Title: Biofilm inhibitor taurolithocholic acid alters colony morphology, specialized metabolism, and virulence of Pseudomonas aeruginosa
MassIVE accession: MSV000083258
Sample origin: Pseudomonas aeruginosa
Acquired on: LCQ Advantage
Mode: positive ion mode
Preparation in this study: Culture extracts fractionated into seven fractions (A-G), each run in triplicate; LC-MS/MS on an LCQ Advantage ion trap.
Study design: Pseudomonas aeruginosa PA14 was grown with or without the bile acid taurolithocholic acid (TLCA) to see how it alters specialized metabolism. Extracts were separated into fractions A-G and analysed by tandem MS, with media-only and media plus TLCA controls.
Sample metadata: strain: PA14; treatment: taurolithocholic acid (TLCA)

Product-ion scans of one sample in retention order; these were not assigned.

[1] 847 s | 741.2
229.8[4%],364.9[2%],484.0[4%],497.1[3%],512.1[42%],594.1[3%],609.2[2%],627.1[2%]
706.1[2%],723.2[5%],724.2[43%],741.2[100%]

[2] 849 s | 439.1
182.7[5%],210.7[50%],228.9[22%],323.9[23%],325.9[100%],421.0[6%],438.9[15%]

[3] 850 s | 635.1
313.9[47%],419.0[5%],427.0[29%],487.9[9%],599.0[10%],617.1[100%],635.2[5%]

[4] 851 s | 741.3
484.0[3%],497.0[4%],512.0[30%],609.0[2%],627.1[2%],706.2[1%],723.2[3%],724.2[35%]
741.2[100%]

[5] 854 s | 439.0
182.7[7%],210.7[48%],228.9[20%],323.9[26%],325.9[100%],438.9[16%]

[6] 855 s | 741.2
229.8[2%],365.0[3%],484.1[4%],497.0[6%],512.0[42%],594.1[5%],609.0[3%],627.1[3%]
706.3[2%],723.4[7%],724.2[37%],741.2[100%]

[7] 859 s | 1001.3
577.1[6%],594.1[44%],741.2[15%],772.2[32%],984.3[100%],1001.3[91%]

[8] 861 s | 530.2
228.9[56%],244.7[10%],285.9[35%],301.9[63%],371.0[4%],376.0[100%],382.9[17%],398.9[21%]
443.0[7%],512.1[53%],530.0[91%]

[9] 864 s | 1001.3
337.0[4%],512.0[4%],577.2[6%],594.1[47%],741.2[25%],744.1[4%],772.2[49%],983.7[10%]
984.3[79%],1001.3[100%]

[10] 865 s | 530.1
228.9[52%],244.8[9%],273.8[4%],285.9[12%],301.9[61%],375.9[100%],383.0[7%],398.9[24%]
483.9[5%],512.0[38%],530.0[31%]

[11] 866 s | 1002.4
594.1[15%],595.1[17%],741.2[6%],742.2[9%],772.1[4%],773.2[22%],984.5[5%],985.3[68%]
1002.3[100%]

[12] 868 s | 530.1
228.9[64%],244.7[8%],285.9[11%],301.9[66%],370.9[6%],375.9[100%],383.0[8%],398.9[31%]
484.1[5%],512.0[44%],530.1[21%]

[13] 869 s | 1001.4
577.2[4%],594.1[33%],741.2[15%],772.2[25%],984.2[81%],1001.3[100%]

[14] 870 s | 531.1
228.9[70%],229.9[8%],301.9[92%],302.9[9%],370.9[4%],376.0[100%],377.0[12%],398.8[22%]
399.9[4%],512.1[21%],513.2[7%],531.0[7%]

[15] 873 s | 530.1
228.9[75%],244.7[5%],285.7[5%],301.9[68%],371.0[7%],375.9[100%],398.9[24%],484.0[5%]
512.1[35%],530.1[11%]

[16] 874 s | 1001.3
577.1[4%],594.1[46%],741.2[25%],772.3[35%],984.3[94%],1001.3[100%]

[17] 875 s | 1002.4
594.1[19%],595.1[17%],741.3[5%],742.2[16%],772.2[5%],773.2[26%],985.3[86%],1002.3[100%]

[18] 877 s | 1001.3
364.9[4%],577.1[5%],594.1[43%],741.2[25%],772.2[37%],983.4[5%],984.3[100%],1001.3[99%]

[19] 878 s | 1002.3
364.7[3%],594.1[14%],595.2[21%],741.2[6%],742.2[12%],772.2[6%],773.2[21%],984.4[6%]
985.3[70%],1002.3[100%]

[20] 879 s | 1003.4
594.1[5%],595.0[15%],596.1[6%],742.2[4%],743.2[6%],772.6[5%],773.3[5%],774.1[12%]
985.4[5%],986.3[73%],1003.3[100%]

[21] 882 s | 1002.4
594.2[13%],595.1[12%],741.2[4%],742.3[10%],772.2[7%],773.2[22%],984.5[8%],985.3[73%]
1002.3[100%]

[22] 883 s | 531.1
228.9[66%],230.0[8%],245.1[5%],301.9[88%],302.9[12%],376.0[100%],377.0[20%],398.9[19%]
400.0[5%],512.0[23%],513.1[8%],531.1[4%]

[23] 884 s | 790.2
285.9[1%],383.0[24%],408.1[2%],512.1[1%],530.1[17%],562.1[2%],627.3[2%],677.0[2%]
772.3[4%],790.2[100%]

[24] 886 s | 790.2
383.0[22%],390.4[1%],408.0[3%],530.1[19%],562.0[4%],627.2[2%],659.3[1%],677.1[1%]
772.2[3%],790.2[100%]

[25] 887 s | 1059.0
907.9[100%],944.4[58%]

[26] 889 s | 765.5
438.8[11%],521.1[7%],521.9[20%],547.3[10%],555.9[10%],651.8[5%],681.2[13%],684.1[5%]
698.1[4%],724.0[38%],747.1[4%],748.4[6%],756.3[21%],765.3[100%]

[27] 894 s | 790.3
383.0[24%],407.9[1%],530.1[15%],562.1[5%],627.1[1%],772.2[4%],790.2[100%]

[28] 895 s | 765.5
386.4[12%],439.4[10%],494.0[10%],506.2[29%],521.1[2%],529.6[9%],537.4[11%],543.8[11%]
603.0[19%],617.0[7%],650.3[6%],681.4[14%],691.0[14%],721.3[7%],722.5[8%],737.4[4%]
747.1[12%],748.2[35%],765.2[100%]

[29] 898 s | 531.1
228.9[69%],229.9[9%],244.9[4%],301.9[96%],302.8[8%],376.0[100%],376.9[20%],398.9[24%]
512.1[26%],513.0[9%]

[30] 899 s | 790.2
285.9[1%],383.0[22%],407.9[2%],530.1[14%],562.0[3%],627.1[3%],677.1[1%],772.2[3%]
790.2[100%]
